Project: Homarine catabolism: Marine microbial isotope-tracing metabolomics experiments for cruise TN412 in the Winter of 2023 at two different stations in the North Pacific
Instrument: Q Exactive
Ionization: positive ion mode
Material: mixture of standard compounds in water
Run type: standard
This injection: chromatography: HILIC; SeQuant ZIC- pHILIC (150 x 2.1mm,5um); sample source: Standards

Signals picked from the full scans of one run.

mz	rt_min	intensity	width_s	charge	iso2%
122.071	24.35	1.2e5	28	-	-
233.112	24.35	1.2e5	75	-	-
102.092	24.35	1.1e5	189	-	-
119.036	24.35	8.5e4	47	-	-
155.107	24.35	3.2e4	70	-	-
213.278	24.35	3.2e4	87	-	-
92.542	24.35	3.2e4	7	-	-
153.113	24.35	3.2e4	34	-	-
114.055	24.35	3.1e4	76	-	-
163.098	24.35	2.6e4	50	-	-
138.103	24.35	2.5e4	34	-	-
84.056	24.36	2.3e5	49	-	-
87.092	24.36	1.5e5	5	-	-
99.532	24.36	1.2e5	96	-	-
94.546	24.36	8.8e4	12	-	-
127.075	24.36	2.9e4	8	-	-
98.991	24.36	2.5e4	11	-	-
99.044	24.38	3.5e4	21	-	-
151.112	24.38	3.2e4	12	-	-
199.180	24.38	3.0e4	15	-	-
144.052	24.38	2.8e4	65	-	-
138.969	24.38	2.7e4	24	-	-
126.078	24.38	2.6e4	5	-	-
130.933	24.39	1.4e5	30	-	-
126.066	24.39	7.1e4	18	-	-
345.942	24.39	2.5e4	42	-	-
83.536	24.41	1.1e5	106	-	-
219.047	24.41	1.1e5	87	-	-
136.022	24.41	6.9e4	83	-	-
128.107	24.41	5.0e4	74	-	-
129.127	24.41	3.3e4	35	-	-
185.117	24.41	2.8e4	42	-	-
305.962	24.41	2.7e4	50	-	-
77.039	24.42	1.2e5	16	-	-
199.169	24.42	5.3e4	56	-	-
141.091	24.42	3.9e4	34	-	-
501.913	24.42	3.1e4	16	-	-
153.009	24.42	3.0e4	65	-	-
178.023	24.44	3.3e4	58	-	-
215.972	24.46	3.4e4	22	-	-
101.060	24.46	2.9e4	41	-	-
177.055	24.46	2.6e4	73	-	-
113.964	24.47	3.8e4	51	-	-
135.102	24.47	3.1e4	35	-	-
98.991	24.47	2.9e4	10	-	-
142.061	24.49	5.4e4	77	-	-
115.076	24.49	3.2e4	49	-	-
133.061	24.50	3.0e4	55	-	-
125.071	24.52	8.5e4	50	-	-
96.056	24.52	5.7e4	30	-	-
175.054	24.52	4.3e4	31	-	-
127.112	24.52	3.5e4	31	-	-
166.071	24.52	2.6e4	15	-	-
140.004	24.53	1.6e5	13	-	-
120.033	24.53	9.8e4	99	-	-
138.066	24.53	7.7e4	81	-	-
88.024	24.55	5.1e4	9	-	-
100.040	24.55	4.9e4	59	-	-
97.065	24.55	3.3e4	30	-	-
100.076	24.56	1.7e5	86	-	-
216.094	24.56	1.2e5	116	-	-
94.546	24.56	6.7e4	14	-	-
111.117	24.56	3.6e4	34	-	-
102.013	24.56	2.9e4	64	-	-
73.040	24.58	5.3e4	45	-	-
107.071	24.58	4.2e4	34	-	-
103.051	24.59	8.0e4	80	-	-
127.075	24.59	3.1e4	34	-	-
196.961	24.59	3.0e4	23	-	-
70.041	24.59	2.8e4	37	-	-
214.905	24.59	2.6e4	70	-	-
154.990	24.59	2.6e4	35	-	-
157.086	24.59	2.5e4	23	-	-
159.030	24.61	1.4e5	74	-	-
259.147	24.61	7.0e4	76	-	-
72.045	24.61	5.9e4	72	-	-
215.164	24.61	4.5e4	68	-	-
213.077	24.61	3.5e4	15	-	-
149.060	24.61	2.6e4	6	-	-
102.092	24.62	1.2e5	33	-	-
83.038	24.62	9.2e4	16	-	-
94.066	24.62	4.9e4	89	-	-
133.967	24.62	4.4e4	42	-	-
214.936	24.62	3.0e4	36	-	-
98.990	24.62	2.9e4	6	-	-
334.089	24.62	2.8e4	120	-	-
203.993	24.62	2.7e4	17	-	-
305.962	24.62	2.6e4	10	-	-
115.956	24.62	2.5e4	29	-	-
124.097	24.62	2.5e4	57	-	-
97.040	24.64	6.2e4	73	-	-
229.072	24.64	3.7e4	75	-	-
94.546	24.65	7.1e4	12	-	-
95.019	24.67	8.8e4	61	-	-
137.984	24.67	5.1e4	11	-	-
113.060	24.67	3.2e4	69	-	-
73.065	24.67	3.1e4	14	-	-
128.071	24.67	2.6e4	81	-	-
84.056	24.68	2.3e5	16	-	-
216.969	24.68	2.9e4	48	-	-
